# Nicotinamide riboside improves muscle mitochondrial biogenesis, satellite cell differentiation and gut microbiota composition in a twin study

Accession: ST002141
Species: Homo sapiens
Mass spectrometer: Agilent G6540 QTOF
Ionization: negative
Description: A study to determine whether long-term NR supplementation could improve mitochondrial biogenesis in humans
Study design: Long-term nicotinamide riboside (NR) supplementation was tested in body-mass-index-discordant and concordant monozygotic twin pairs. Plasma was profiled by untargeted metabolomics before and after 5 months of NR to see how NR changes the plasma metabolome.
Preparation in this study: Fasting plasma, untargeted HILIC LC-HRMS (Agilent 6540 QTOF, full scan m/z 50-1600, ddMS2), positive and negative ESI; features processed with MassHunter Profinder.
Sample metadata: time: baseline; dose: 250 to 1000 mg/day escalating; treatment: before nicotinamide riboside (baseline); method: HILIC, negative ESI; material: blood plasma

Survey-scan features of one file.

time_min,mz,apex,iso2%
11.77,452.991,1.2e3,-
11.77,577.002,1.1e3,-
11.77,240.992,8.9e2,-
11.77,859.002,8.7e2,-
11.77,797.008,8.2e2,-
11.77,803.001,8.2e2,-
11.77,208.984,8.1e2,-
11.77,286.990,7.9e2,-
11.78,726.999,1.2e3,-
11.78,534.996,1.1e3,-
11.78,334.995,1.0e3,-
11.78,840.998,9.0e2,-
11.78,853.006,8.9e2,-
11.78,881.009,8.9e2,-
11.78,272.995,8.4e2,-
11.79,354.996,1.2e3,-
11.79,735.003,1.1e3,-
11.79,636.996,1.0e3,-
11.79,725.001,9.7e2,-
11.79,844.997,9.0e2,-
11.79,240.990,8.9e2,-
11.80,641.004,1.2e3,-
11.80,789.006,1.2e3,-
11.80,556.994,1.2e3,-
11.80,741.004,1.0e3,-
11.80,893.013,8.4e2,-
11.80,999.005,7.9e2,-
11.81,719.002,1.1e3,-
11.81,677.007,1.1e3,-
11.81,280.988,1.0e3,-
11.81,635.005,9.8e2,-
11.83,627.006,1.2e3,-
11.83,605.000,1.2e3,-
11.83,352.992,1.2e3,-
11.83,410.996,1.2e3,-
11.83,346.995,1.1e3,-
11.83,747.003,1.1e3,-
11.83,512.992,9.6e2,-
11.83,831.000,8.9e2,-
11.83,113.989,8.0e2,-
11.84,610.999,1.2e3,-
11.84,628.999,1.2e3,-
11.85,434.998,1.2e3,-
11.85,520.996,1.2e3,-
11.85,246.999,1.2e3,-
11.85,366.998,1.1e3,-
11.85,782.998,1.1e3,-
11.85,694.998,1.0e3,-
11.85,250.990,9.9e2,-
11.85,739.009,9.8e2,-
11.85,837.003,9.0e2,-
11.85,506.999,9.0e2,-
11.85,815.007,9.0e2,-
11.85,610.992,8.6e2,-
11.85,282.994,8.2e2,-
11.86,236.982,1.2e3,-
11.86,696.997,1.1e3,-
11.86,366.992,1.1e3,-
11.86,322.994,1.1e3,-
11.86,671.002,1.0e3,-
11.86,476.992,1.0e3,-
11.86,905.006,9.1e2,-
11.86,827.007,8.7e2,-
11.87,793.002,9.4e2,-
11.87,833.002,9.0e2,-
11.87,963.007,8.0e2,-
11.87,248.998,7.9e2,-
11.88,620.998,1.2e3,-
11.88,428.989,1.2e3,-
11.88,631.001,1.1e3,-
11.88,650.996,1.1e3,-
11.88,706.998,9.7e2,-
11.88,926.999,9.4e2,-
11.88,380.998,8.8e2,-
11.88,947.017,7.8e2,-
11.89,442.995,1.2e3,-
11.89,661.000,1.1e3,-
11.89,609.001,1.1e3,-
11.89,530.997,1.1e3,-
11.89,873.003,8.8e2,-
11.89,897.008,8.6e2,-
11.89,641.005,8.2e2,-
11.89,929.008,8.1e2,-
11.90,558.998,1.2e3,-
11.90,446.994,1.1e3,-
11.90,346.990,1.1e3,-
11.90,637.000,1.0e3,-
11.90,475.000,1.0e3,-
11.90,733.000,1.0e3,-
11.91,398.993,1.2e3,-
11.91,567.003,1.2e3,-
11.91,354.990,1.1e3,-
11.91,675.002,1.1e3,-
11.91,524.994,1.1e3,-
11.91,288.996,9.9e2,-
11.91,708.999,9.8e2,-
11.91,796.998,8.2e2,-
11.91,935.005,7.8e2,-
11.92,452.995,1.2e3,-
11.92,484.998,1.2e3,-
11.92,857.006,1.0e3,-
11.92,875.006,8.4e2,-
11.92,758.998,8.2e2,-
11.93,412.992,1.1e3,-
11.93,498.999,1.1e3,-
11.93,707.003,1.1e3,-
11.93,436.991,1.1e3,-
11.93,695.006,1.0e3,-
11.93,534.994,1.0e3,-
11.93,652.998,1.0e3,-
11.93,200.998,9.3e2,-
11.94,274.994,1.2e3,-
11.94,676.998,1.2e3,-
11.94,703.002,1.0e3,-
11.94,320.995,1.0e3,-
11.95,765.002,1.2e3,-
11.95,316.990,1.0e3,-
11.95,478.995,9.5e2,-
11.95,925.004,9.0e2,-
11.96,240.991,1.1e3,-
11.96,825.005,9.6e2,-
11.96,771.007,9.3e2,-
11.96,291.003,9.1e2,-
11.96,745.006,8.5e2,-
11.97,518.991,1.2e3,-
11.97,414.996,1.1e3,-
11.97,284.994,1.1e3,-
11.97,444.994,1.0e3,-
11.97,913.008,8.4e2,-
11.97,736.999,8.1e2,-
11.98,599.002,1.1e3,-
11.98,775.006,1.1e3,-
11.98,1013.010,8.2e2,-
11.98,957.008,7.9e2,-
11.99,226.994,1.2e3,-
11.99,413.002,1.0e3,-
11.99,887.008,9.8e2,-
11.99,621.003,8.2e2,-
11.99,999.012,8.2e2,-
12.00,506.994,1.1e3,-
12.00,559.000,9.5e2,-
12.00,797.003,9.2e2,-
12.00,829.012,8.1e2,-
12.01,580.999,1.2e3,-
12.01,492.999,1.2e3,-
12.01,695.001,1.1e3,-
12.01,371.000,1.0e3,-
12.01,819.005,8.9e2,-
12.01,803.006,8.6e2,-
12.01,921.012,8.3e2,-
12.01,927.020,8.2e2,-
12.02,404.996,1.1e3,-
12.02,845.007,9.2e2,-
12.02,947.012,9.2e2,-
12.02,403.001,8.9e2,-
12.02,725.008,8.3e2,-
12.03,757.006,1.1e3,-
12.03,733.010,1.1e3,-
12.03,259.000,1.1e3,-
12.03,366.996,1.1e3,-
12.03,685.003,1.0e3,-
12.03,671.004,8.4e2,-
12.04,435.000,1.2e3,-
12.04,412.995,1.2e3,-
12.04,713.002,1.1e3,-
12.04,981.004,9.1e2,-
12.04,826.999,8.3e2,-
12.05,593.000,1.1e3,-
12.05,557.000,1.1e3,-
12.05,711.010,1.0e3,-
12.05,907.003,9.6e2,-
12.06,436.996,1.1e3,-
12.06,656.998,1.1e3,-
12.06,795.004,1.0e3,-
12.06,821.004,1.0e3,-
12.06,1049.007,8.9e2,-
12.07,340.996,1.2e3,-
12.07,423.000,1.2e3,-
12.07,542.998,1.1e3,-
12.07,689.001,1.1e3,-
12.07,640.999,1.1e3,-
12.07,252.989,8.3e2,-
12.07,844.996,7.9e2,-
12.08,839.007,1.0e3,-
12.08,690.996,9.5e2,-
12.09,370.995,1.2e3,-
12.09,424.993,1.2e3,-
12.09,334.988,9.6e2,-
12.09,871.007,8.4e2,-
12.10,302.992,1.2e3,-
12.10,823.006,9.8e2,-
12.10,855.003,9.5e2,-
12.10,787.003,8.8e2,-
12.10,290.998,8.8e2,-
12.10,905.007,8.6e2,-
12.11,663.005,9.7e2,-
12.11,937.001,8.9e2,-
12.12,392.993,1.2e3,-
12.12,717.002,1.2e3,-
12.12,302.988,1.2e3,-
12.12,364.999,1.0e3,-
12.12,691.007,7.9e2,-
12.13,354.993,1.2e3,-
12.13,620.994,1.2e3,-
12.13,841.003,1.1e3,-
12.13,634.997,1.1e3,-
12.13,873.004,1.0e3,-
12.13,304.989,1.0e3,-
12.13,901.008,8.2e2,-
12.14,699.001,1.1e3,-
12.14,236.984,9.2e2,-
12.14,740.998,9.1e2,-
12.14,880.997,8.6e2,-
12.14,282.997,8.6e2,-
12.14,212.979,7.9e2,-
12.15,438.993,1.1e3,-
12.15,749.001,1.1e3,-
12.15,672.999,1.1e3,-
12.15,312.992,1.0e3,-
12.15,844.996,8.9e2,-
12.15,710.999,8.7e2,-
12.15,762.999,8.5e2,-
12.16,342.987,1.2e3,-
12.16,505.004,1.2e3,-
12.16,813.006,1.1e3,-
12.16,849.011,7.9e2,-
12.17,354.991,1.2e3,-
12.17,783.004,1.1e3,-
12.17,773.003,1.1e3,-
12.17,558.991,1.0e3,-
12.18,344.989,1.1e3,-
12.18,254.988,1.1e3,-
12.18,226.996,1.1e3,-
12.18,278.990,9.7e2,-
12.18,284.995,8.9e2,-
12.18,863.007,8.4e2,-
12.19,701.004,1.1e3,-
12.19,280.988,1.0e3,-
12.19,286.985,1.0e3,-
12.19,560.993,9.1e2,-
12.19,703.001,8.9e2,-
12.19,809.004,8.4e2,-
12.20,398.997,1.2e3,-
12.20,544.997,1.2e3,-
12.20,494.996,1.1e3,-
12.20,428.995,1.1e3,-
12.21,236.980,1.1e3,-
12.21,492.997,1.1e3,-
12.21,829.001,9.5e2,-
12.21,291.006,8.9e2,-
12.21,894.997,8.3e2,-
12.21,845.010,8.2e2,-
12.21,310.998,8.0e2,-
12.22,478.995,1.1e3,-
12.22,694.998,1.0e3,-
12.22,715.001,1.0e3,-
12.23,565.000,1.2e3,-
12.23,412.999,1.0e3,-
12.23,836.998,9.7e2,-
12.23,690.996,9.5e2,-
12.24,402.993,1.1e3,-
12.24,761.003,1.1e3,-
12.24,228.990,1.0e3,-
12.24,719.007,9.5e2,-
12.24,290.987,8.4e2,-
12.24,705.005,8.4e2,-
12.25,368.987,1.2e3,-
12.25,598.993,1.0e3,-
12.25,492.989,9.0e2,-
12.25,1075.009,8.4e2,-
12.26,561.001,1.1e3,-
12.26,727.003,1.1e3,-
12.26,744.997,1.0e3,-
12.26,328.995,7.8e2,-
12.27,625.001,1.2e3,-
12.27,450.996,1.1e3,-
12.27,476.991,1.1e3,-
12.27,681.004,1.0e3,-
12.27,304.994,9.4e2,-
12.27,951.007,8.7e2,-
12.27,981.016,7.8e2,-
12.28,316.989,1.2e3,-
12.28,769.009,9.9e2,-
12.28,413.000,9.6e2,-
12.28,682.993,8.3e2,-
12.28,877.007,8.2e2,-
12.29,558.994,9.8e2,-
12.29,526.992,9.7e2,-
12.30,414.998,1.1e3,-
12.30,494.991,1.1e3,-
12.30,320.998,9.7e2,-
12.30,779.000,9.6e2,-
12.30,620.992,9.6e2,-
12.30,789.007,8.6e2,-
12.30,921.008,8.3e2,-
12.30,814.999,8.1e2,-
12.31,649.001,1.2e3,-
12.31,624.994,1.1e3,-
12.31,791.006,1.0e3,-
12.31,704.994,9.1e2,-
12.32,612.995,1.1e3,-
12.32,761.000,8.3e2,-
12.32,833.002,8.3e2,-
12.33,288.996,9.7e2,-
12.33,639.005,9.4e2,-
12.33,905.008,8.1e2,-
12.34,529.001,1.2e3,-
12.34,782.997,9.8e2,-
12.34,591.002,9.7e2,-
12.34,694.999,9.4e2,-
12.34,272.996,8.4e2,-
12.34,247.001,8.4e2,-
12.35,871.011,9.7e2,-
12.35,543.002,9.6e2,-
12.36,460.997,1.2e3,-
12.36,495.000,1.1e3,-
12.36,412.994,1.0e3,-
12.36,281.002,8.0e2,-
12.38,378.991,1.2e3,-
12.38,613.002,1.1e3,-
12.39,366.992,1.0e3,-
12.40,330.996,1.2e3,-
12.40,724.994,9.6e2,-
12.40,881.004,8.6e2,-
12.41,555.003,1.1e3,-
12.41,707.002,1.0e3,-
12.41,680.993,1.0e3,-
12.41,788.993,8.2e2,-
12.42,354.998,1.1e3,-
12.42,701.012,8.0e2,-
12.42,768.996,8.0e2,-
12.43,444.993,1.0e3,-
12.43,402.997,8.8e2,-
12.44,520.998,1.2e3,-
12.44,608.996,8.0e2,-
12.46,405.000,9.0e2,-
12.46,727.012,8.7e2,-
